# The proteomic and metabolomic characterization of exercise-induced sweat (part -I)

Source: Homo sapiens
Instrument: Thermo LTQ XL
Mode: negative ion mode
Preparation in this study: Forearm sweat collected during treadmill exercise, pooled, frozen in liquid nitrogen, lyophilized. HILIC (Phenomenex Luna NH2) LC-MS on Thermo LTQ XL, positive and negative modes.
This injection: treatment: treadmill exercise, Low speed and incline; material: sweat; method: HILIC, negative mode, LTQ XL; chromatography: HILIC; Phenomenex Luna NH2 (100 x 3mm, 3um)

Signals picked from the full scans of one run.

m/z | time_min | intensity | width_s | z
203.068 | 6.83 | 8.1e4 | 2 | -
233.078 | 6.85 | 7.1e4 | 3 | -
137.010 | 6.85 | 3.4e4 | 1 | -
123.062 | 6.87 | 2.9e4 | 3 | -
166.015 | 6.87 | 3.5e4 | 4 | -
231.110 | 6.93 | 2.5e4 | 1 | -
135.030 | 6.93 | 4.6e4 | 25 | -
166.015 | 7.18 | 3.1e4 | 4 | -
173.105 | 7.21 | 1.2e6 | 3 | 1
220.115 | 7.21 | 3.9e4 | 2 | -
241.093 | 7.21 | 3.4e4 | 2 | -
183.113 | 7.22 | 6.9e5 | 3 | -
219.110 | 7.22 | 6.2e5 | 3 | -
403.230 | 7.22 | 3.4e4 | 2 | -
229.119 | 7.23 | 3.8e5 | 3 | -
186.814 | 7.23 | 2.8e4 | 2 | -
124.020 | 7.24 | 2.4e4 | 1 | -
247.031 | 7.24 | 3.7e5 | 3 | -
166.015 | 7.26 | 3.1e4 | 8 | -
154.063 | 7.28 | 3.1e4 | 4 | -
186.810 | 7.28 | 3.4e4 | 2 | -
225.100 | 7.29 | 8.1e4 | 3 | -
123.062 | 7.33 | 2.8e4 | 1 | -
225.099 | 7.36 | 2.9e4 | 2 | -
154.063 | 7.37 | 7.4e4 | 8 | -
123.062 | 7.37 | 2.4e4 | 2 | -
241.095 | 7.40 | 1.0e5 | 6 | -
128.036 | 7.40 | 7.0e4 | 2 | -
123.062 | 7.41 | 2.5e4 | 2 | -
121.030 | 7.42 | 4.5e4 | 2 | -
166.016 | 7.42 | 3.8e4 | 2 | -
131.083 | 7.44 | 4.0e4 | 2 | -
195.050 | 7.44 | 2.4e4 | 2 | -
283.106 | 7.45 | 1.5e5 | 3 | -
211.084 | 7.54 | 1.1e5 | 3 | -
186.790 | 7.56 | 3.2e4 | 1 | -
166.015 | 7.73 | 2.5e4 | 2 | -
109.041 | 7.74 | 2.5e4 | 2 | -
135.031 | 7.81 | 2.9e4 | 3 | -
166.015 | 7.84 | 2.9e4 | 7 | -
186.812 | 7.85 | 2.5e4 | 2 | -
109.041 | 7.99 | 2.4e4 | 3 | -
166.015 | 8.06 | 2.6e4 | 6 | -
114.989 | 8.11 | 6.2e4 | 8 | -
158.979 | 8.12 | 4.7e5 | 10 | 1
135.030 | 8.15 | 3.6e4 | 24 | -
160.977 | 8.17 | 6.8e4 | 9 | -
166.016 | 8.23 | 2.4e4 | 3 | -
109.041 | 8.27 | 2.4e4 | 3 | -
128.036 | 8.28 | 2.6e4 | 3 | -
135.031 | 8.30 | 3.3e4 | 2 | -
166.015 | 8.33 | 2.4e4 | 4 | -
135.030 | 8.34 | 3.6e4 | 4 | -
109.041 | 8.44 | 2.5e4 | 2 | -
128.036 | 8.47 | 2.8e4 | 10 | -
166.015 | 8.49 | 2.4e4 | 7 | -
128.036 | 8.58 | 3.1e4 | 9 | -
135.031 | 8.61 | 3.0e4 | 13 | -
109.041 | 8.62 | 2.5e4 | 2 | -
166.015 | 8.63 | 2.4e4 | 3 | -
136.052 | 8.69 | 2.5e4 | 3 | -
128.036 | 8.69 | 2.7e4 | 8 | -
109.041 | 8.70 | 2.6e4 | 3 | -
128.036 | 8.87 | 2.5e4 | 7 | -
166.015 | 8.87 | 2.7e4 | 7 | -
109.041 | 8.89 | 2.3e4 | 4 | -
135.030 | 8.90 | 3.5e4 | 17 | -
186.804 | 8.98 | 2.4e4 | 3 | -
166.015 | 8.99 | 2.4e4 | 4 | -
136.052 | 9.07 | 2.6e4 | 6 | -
109.041 | 9.08 | 3.0e4 | 5 | -
166.015 | 9.11 | 2.4e4 | 8 | -
135.030 | 9.12 | 3.2e4 | 5 | -
128.036 | 9.15 | 2.8e4 | 6 | -
109.041 | 9.17 | 3.2e4 | 11 | -
136.052 | 9.18 | 3.0e4 | 3 | -
135.031 | 9.19 | 2.4e4 | 2 | -
166.015 | 9.25 | 2.8e4 | 7 | -
136.052 | 9.27 | 2.5e4 | 3 | -
128.036 | 9.30 | 2.5e4 | 7 | -
135.030 | 9.34 | 2.6e4 | 7 | -
118.051 | 9.35 | 3.7e4 | 8 | -
136.052 | 9.41 | 2.9e4 | 2 | -
166.015 | 9.44 | 2.3e4 | 2 | -
135.031 | 9.47 | 2.7e4 | 10 | -
107.026 | 9.54 | 3.1e4 | 5 | -
128.036 | 9.57 | 3.0e4 | 2 | -
118.051 | 9.58 | 3.7e4 | 14 | -
135.031 | 9.58 | 2.7e4 | 3 | -
166.016 | 9.64 | 2.7e4 | 3 | -
135.030 | 9.67 | 2.8e4 | 9 | -
136.052 | 9.68 | 3.2e4 | 3 | -
135.031 | 9.81 | 2.4e4 | 2 | -
107.025 | 9.85 | 2.8e4 | 4 | -
128.036 | 9.88 | 3.2e4 | 6 | -
135.030 | 9.93 | 2.5e4 | 1 | -
118.051 | 9.95 | 2.6e4 | 2 | -
107.045 | 9.96 | 2.8e4 | 4 | -
134.036 | 9.97 | 2.6e4 | 4 | -
107.025 | 9.98 | 2.8e4 | 12 | -
